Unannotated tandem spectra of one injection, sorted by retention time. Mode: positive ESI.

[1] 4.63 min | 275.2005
275.200	100
133.101	100
119.086	92
147.117	90
105.070	85
91.055	55
159.117	52
81.070	48
191.143	46
145.101	41

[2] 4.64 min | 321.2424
285.221	100
153.127	44
227.179	43
175.112	38
95.086	38
267.211	38
64.054	36
109.101	35
145.101	27
171.117	27

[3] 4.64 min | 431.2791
139.039	100
165.055	19
95.086	12
109.101	9
121.101	9
119.086	9
107.086	8
159.117	8
135.117	8
167.070	7

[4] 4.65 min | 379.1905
131.049	100
213.127	18
231.138	12
103.055	7
143.086	6
171.080	5
147.080	5
132.052	4
195.117	4
185.132	3

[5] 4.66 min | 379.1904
131.049	100
132.052	16
213.127	15
231.138	10
103.055	9
143.085	6
147.080	6
214.130	5
171.080	5
195.117	4

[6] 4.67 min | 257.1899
121.101	100
257.190	68
199.148	60
173.132	50
157.101	34
145.101	33
159.117	30
119.086	24
171.117	23
135.080	23

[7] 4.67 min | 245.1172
245.117	100
173.060	88
227.107	48
161.059	33
199.112	32
177.055	28
217.122	27
189.054	21
147.044	16
69.071	15

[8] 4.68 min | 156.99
115.964	100
125.003	89
106.992	84
74.938	30
97.008	27
133.975	17
78.998	17
92.948	10
126.956	3
142.078	3

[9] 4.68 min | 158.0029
106.992	100
125.003	99
97.008	31
115.964	26
78.998	21
128.951	16
117.960	14
55.935	14
74.938	10
135.945	9

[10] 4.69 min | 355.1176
219.065	100
163.039	37
355.117	10
237.076	7
220.068	6
177.018	5
177.054	3
109.065	3
195.065	2
201.054	2

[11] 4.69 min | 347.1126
316.094	100
273.076	76
288.099	64
347.113	52
332.089	43
301.070	31
257.080	29
317.065	25
272.104	18
303.086	13

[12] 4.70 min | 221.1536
221.153	100
161.132	68
133.101	25
151.075	15
119.086	13
174.985	11
179.143	7
95.086	7
107.086	7
162.136	7

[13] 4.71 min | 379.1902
131.049	100
213.128	22
231.138	12
171.080	9
103.054	9
143.085	9
147.080	8
195.117	5
119.086	4
145.064	3

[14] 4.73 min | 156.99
115.964	100
125.003	81
106.992	73
74.938	29
97.008	25
133.975	15
78.997	15
92.948	10
126.955	3
116.972	2

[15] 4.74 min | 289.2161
243.210	100
147.117	37
173.132	32
95.086	30
135.117	26
219.138	24
289.215	20
121.101	19
161.132	19
109.101	18

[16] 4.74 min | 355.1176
219.065	100
163.039	44
355.119	11
220.069	7
237.076	6
308.900	6
135.044	5
177.018	5
109.065	5
177.055	3

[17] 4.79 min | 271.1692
195.117	100
213.127	94
171.117	88
109.065	86
135.081	56
211.148	41
271.169	41
113.964	38
145.101	34
95.086	32

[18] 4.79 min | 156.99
115.964	100
125.003	76
106.992	70
74.938	31
97.008	24
133.975	16
78.998	14
92.948	10
142.078	3
126.955	2

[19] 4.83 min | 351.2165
137.060	100
63.991	22
81.070	16
111.044	14
147.116	11
133.101	11
93.070	11
95.086	11
135.117	10
121.101	9

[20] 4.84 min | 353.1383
215.107	100
353.138	78
243.101	70
311.128	39
299.091	35
123.044	24
201.055	16
163.039	16
173.060	14
311.091	12

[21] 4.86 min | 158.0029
125.003	100
106.992	99
97.008	30
115.964	26
78.998	19
128.951	15
117.960	14
55.935	12
74.938	10
135.945	7

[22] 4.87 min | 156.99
115.964	100
125.003	74
106.992	71
74.938	31
97.008	22
133.975	18
78.998	15
92.948	10
126.955	2
110.071	2

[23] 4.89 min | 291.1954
95.049	100
81.070	79
95.086	68
119.086	60
67.055	55
147.080	50
79.055	50
107.086	49
145.101	45
163.112	45

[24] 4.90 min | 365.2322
57.034	100
91.055	76
109.065	54
117.070	53
131.085	49
105.070	46
93.070	44
147.080	43
81.070	42
107.086	38

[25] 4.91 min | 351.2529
259.205	100
133.101	94
147.117	94
93.070	77
81.070	70
121.101	64
107.086	63
95.086	63
135.117	56
161.132	54

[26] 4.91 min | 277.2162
93.070	100
107.086	63
135.117	55
81.070	53
277.216	50
79.055	49
121.101	48
95.086	41
67.055	41
149.132	32

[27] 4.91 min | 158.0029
125.003	100
106.992	89
97.008	30
115.964	26
78.997	17
117.960	16
128.951	14
55.935	10
74.938	10
135.945	7

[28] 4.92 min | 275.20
133.101	100
105.070	79
275.200	79
119.086	71
147.117	58
95.086	38
81.070	37
91.055	31
159.117	28
93.070	28

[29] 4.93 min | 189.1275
171.117	100
189.127	93
156.093	43
159.117	25
145.101	16
133.101	14
119.086	13
147.117	11
95.086	9
105.070	8

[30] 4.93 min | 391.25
149.023	100
71.086	14
57.071	13
391.246	6
150.027	4
167.034	2
115.037	1

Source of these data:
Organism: Euphorbiaceae
Acquired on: Q-Exactive Plus
Preparation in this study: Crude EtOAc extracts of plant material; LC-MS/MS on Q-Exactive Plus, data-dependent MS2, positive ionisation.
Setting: New Caledonia
Method: Q-Exactive Plus, ddMS2, positive mode
Extract: ethyl acetate
Material: plant crude extract
Title: New Caledonian Euphorbiaceae part2
